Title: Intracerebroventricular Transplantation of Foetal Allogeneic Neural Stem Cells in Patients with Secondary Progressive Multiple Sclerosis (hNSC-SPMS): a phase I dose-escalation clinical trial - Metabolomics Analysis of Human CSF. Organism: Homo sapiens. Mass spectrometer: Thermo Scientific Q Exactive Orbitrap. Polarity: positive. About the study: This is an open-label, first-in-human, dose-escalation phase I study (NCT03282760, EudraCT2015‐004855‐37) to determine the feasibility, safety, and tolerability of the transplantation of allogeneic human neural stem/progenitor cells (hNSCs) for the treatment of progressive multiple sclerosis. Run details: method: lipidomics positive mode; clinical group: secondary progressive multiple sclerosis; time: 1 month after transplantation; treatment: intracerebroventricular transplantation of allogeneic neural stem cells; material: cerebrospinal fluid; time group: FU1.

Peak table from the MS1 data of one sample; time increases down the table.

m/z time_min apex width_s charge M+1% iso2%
473.264 0.80 3.9e7 10 1 29 5
460.269 0.80 3.4e6 9 1 27 4
502.316 0.80 1.2e6 8 1 31 5
446.253 0.80 4.9e5 9 1 26 -
397.201 0.80 3.9e5 8 1 29 -
519.196 0.80 3.8e5 6 1 34 -
225.108 0.89 7.3e5 63 1 10 15
165.051 0.91 1.0e6 76 1 11 -
184.082 1.10 2.0e6 106 - - -
309.206 1.10 5.5e5 6 1 17 -
181.028 1.12 4.7e5 61 - - -
337.075 1.17 1.2e7 6 1 23 13
315.093 1.17 3.6e6 7 - - -
332.119 1.17 1.9e6 7 - - -
353.049 1.17 1.7e6 6 1 19 19
316.092 1.17 7.1e5 7 - - -
317.089 1.17 4.6e5 9 1 17 -
333.119 1.17 4.1e5 7 - - -
397.083 1.17 3.7e5 7 1 39 23
269.069 1.19 1.6e6 7 - - -
331.106 1.19 5.0e5 9 - - -
265.089 1.19 4.0e5 7 - - -
251.037 1.19 3.6e5 7 - - -
223.064 1.21 6.2e7 7 - - -
297.082 1.21 6.1e7 6 1 23 14
389.111 1.21 4.0e7 6 1 32 18
371.101 1.21 3.3e7 6 1 30 17
299.062 1.21 3.1e7 6 - - -
411.093 1.21 2.6e7 6 1 32 19
341.108 1.21 1.5e7 6 1 22 13
281.051 1.21 1.5e7 6 - - -
225.043 1.21 1.4e7 7 - - -
209.102 1.21 9.2e6 6 1 6 8
355.070 1.21 7.9e6 6 1 27 17
224.063 1.21 7.6e6 7 1 8 7
322.077 1.21 7.2e6 6 - - -
283.121 1.21 6.5e6 9 - - -
225.060 1.21 6.4e6 7 1 4 4
300.061 1.21 5.9e6 6 - - -
427.067 1.21 5.3e6 6 1 31 23
227.022 1.21 4.6e6 7 - - -
248.059 1.21 4.2e6 7 - - -
211.082 1.21 4.1e6 6 1 5 5
301.058 1.21 4.1e6 6 - - -
149.045 1.21 4.0e6 6 1 4 6
167.055 1.21 3.3e6 6 1 5 7
264.090 1.21 3.1e6 7 - - -
250.038 1.21 3.1e6 7 - - -
190.071 1.21 3.1e6 6 1 5 6
285.100 1.21 2.9e6 9 - - -
282.050 1.21 2.7e6 6 - - -
229.001 1.21 2.5e6 7 - - -
191.092 1.21 2.4e6 5 1 7 -
151.024 1.21 2.2e6 6 - - -
434.169 1.21 2.2e6 6 1 31 20
283.047 1.21 2.1e6 6 - - -
406.138 1.21 1.9e6 6 1 30 14
226.042 1.21 1.9e6 7 1 7 7
287.080 1.21 1.8e6 7 - - -
169.035 1.21 1.7e6 6 - - -
207.032 1.21 1.7e6 7 - - -
192.051 1.21 1.7e6 6 - - -
283.030 1.21 1.6e6 6 - - -
252.017 1.21 1.6e6 7 - - -
251.149 1.21 1.5e6 6 1 7 6
323.077 1.21 1.5e6 6 - - -
227.039 1.21 1.4e6 7 - - -
338.109 1.21 1.4e6 6 1 22 16
267.090 1.21 1.3e6 9 - - -
289.059 1.21 9.7e5 7 - - -
324.074 1.21 8.8e5 6 1 23 -
210.102 1.21 8.4e5 6 1 12 -
284.121 1.21 8.2e5 7 1 12 -
271.048 1.21 8.1e5 7 - - -
193.071 1.21 7.9e5 5 - - -
359.119 1.21 7.9e5 6 1 23 13
266.069 1.21 7.0e5 7 - - -
285.117 1.21 6.6e5 7 - - -
213.061 1.21 5.7e5 6 - - -
302.057 1.21 5.5e5 6 - - -
471.102 1.21 5.5e5 5 1 42 31
329.126 1.21 5.3e5 9 1 14 10
420.153 1.21 5.3e5 7 1 38 -
228.021 1.21 5.3e5 7 - - -
357.140 1.21 4.9e5 6 - - -
229.019 1.21 4.8e5 7 - - -
393.105 1.21 4.7e5 6 - - -
150.044 1.21 4.4e5 5 - - -
249.057 1.21 4.4e5 7 - - -
416.127 1.21 4.3e5 6 - - -
343.089 1.21 3.9e5 6 - - -
433.075 1.21 3.6e5 6 1 35 -
375.093 1.21 3.6e5 6 - - -
174.040 1.21 3.5e5 5 - - -
171.014 1.21 3.3e5 6 - - -
168.055 1.21 3.3e5 6 - - -
408.117 1.23 1.5e6 5 1 32 17
391.091 1.23 1.1e6 5 1 30 21
520.339 1.23 7.1e5 6 1 37 -
433.138 1.23 4.4e5 5 1 37 22
